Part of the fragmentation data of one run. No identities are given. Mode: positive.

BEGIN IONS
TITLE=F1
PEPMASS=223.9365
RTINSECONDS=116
100.9134 3
100.9328 2
103.0069 44
104.0089 6
105.9192 2
118.9261 17
119.0021 29
120.0035 3
133.9477 3
134.9569 27
137.0123 7
146.9973 100
147.9986 6
150.9525 3
160.0305 2
162.9744 3
165.0076 31
166.0078 4
178.9467 10
188.0240 5
END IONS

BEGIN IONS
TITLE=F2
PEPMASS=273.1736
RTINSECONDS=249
87.9056 4
105.9187 10
117.9181 17
118.9266 53
131.9508 5
133.9498 100
134.9565 4
135.9296 25
147.9306 6
151.0013 5
151.9606 11
161.9562 10
165.9395 11
194.9920 11
195.9505 91
196.9531 4
213.9609 11
271.1541 7
273.1719 23
END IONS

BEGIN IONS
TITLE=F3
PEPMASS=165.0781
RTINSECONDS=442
102.9301 7
102.9473 6
105.9819 35
106.9810 10
114.9878 30
116.9096 17
123.0074 7
123.9912 26
124.9906 7
132.9436 9
132.9599 16
134.9216 53
134.9571 100
135.9245 6
149.9451 17
150.9504 10
152.9656 9
153.9622 8
END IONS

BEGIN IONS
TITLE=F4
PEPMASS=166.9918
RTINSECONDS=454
90.0074 18
99.0125 20
102.9305 6
105.9813 29
106.9820 5
108.0172 13
114.9866 17
116.9094 6
119.9340 6
123.0079 5
123.9920 14
132.9624 9
134.9211 35
134.9574 100
135.9594 7
136.9542 4
138.0189 7
149.9439 13
150.9529 7
152.9680 5
153.9585 5
163.9552 5
END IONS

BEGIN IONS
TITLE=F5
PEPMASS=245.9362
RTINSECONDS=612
123.0062 5
153.8959 15
166.9970 15
168.9186 100
168.9935 4
169.9156 4
170.9170 4
186.9291 22
209.9428 4
END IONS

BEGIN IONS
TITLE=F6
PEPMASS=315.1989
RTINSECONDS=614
105.0699 4
107.0865 8
135.0786 7
135.1205 5
151.0752 8
157.1026 7
159.1178 7
161.0630 4
173.1328 8
185.0965 21
186.0994 4
191.1435 7
213.1288 5
227.1074 4
245.1162 15
246.1243 4
273.1858 6
315.1982 100
END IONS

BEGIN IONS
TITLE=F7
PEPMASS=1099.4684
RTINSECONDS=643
1019.5072 12
1020.4955 6
1099.4614 100
END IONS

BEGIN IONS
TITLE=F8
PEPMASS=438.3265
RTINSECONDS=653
298.2047 11
338.2355 26
339.2426 13
438.3259 100
END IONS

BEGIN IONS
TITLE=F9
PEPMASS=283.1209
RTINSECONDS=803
91.0546 9
119.0505 100
120.0535 11
203.8862 10
205.8846 9
221.9055 3
223.8949 5
END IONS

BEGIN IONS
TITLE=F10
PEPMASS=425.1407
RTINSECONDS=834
119.0525 78
168.9170 45
268.8444 60
346.8564 100
348.8555 46
END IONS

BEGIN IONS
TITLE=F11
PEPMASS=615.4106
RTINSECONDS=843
107.0858 5
109.1029 5
121.1021 4
133.1034 6
147.1163 4
157.0999 6
171.1189 7
173.1353 4
185.1370 5
191.1462 5
197.1351 4
209.1361 6
237.1513 34
263.1723 4
391.2671 4
431.2820 4
457.3012 5
509.3240 5
523.3480 100
524.3533 27
525.3629 5
615.4103 80
END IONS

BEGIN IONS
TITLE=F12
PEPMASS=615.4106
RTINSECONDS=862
119.0859 8
121.1029 4
137.0980 4
145.1046 6
157.1020 7
165.0902 5
171.1199 6
173.1340 4
191.1452 4
197.1308 4
237.1514 36
238.1550 4
303.1990 4
393.2471 5
417.2652 5
431.2878 6
457.3004 8
509.3333 4
523.3463 100
524.3493 40
525.3551 4
615.4105 81
END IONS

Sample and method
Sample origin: Nostoc calcicola
MS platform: impact
Preparation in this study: Cyanobacterial extracts fractionated by activity-guided chromatography; bioactive fractions analysed by LC-HRMS/MS (Bruker impact QTOF) and GNPS dereplication.
This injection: fraction: BB6
Dataset: Fractionation of strain 142 and 5
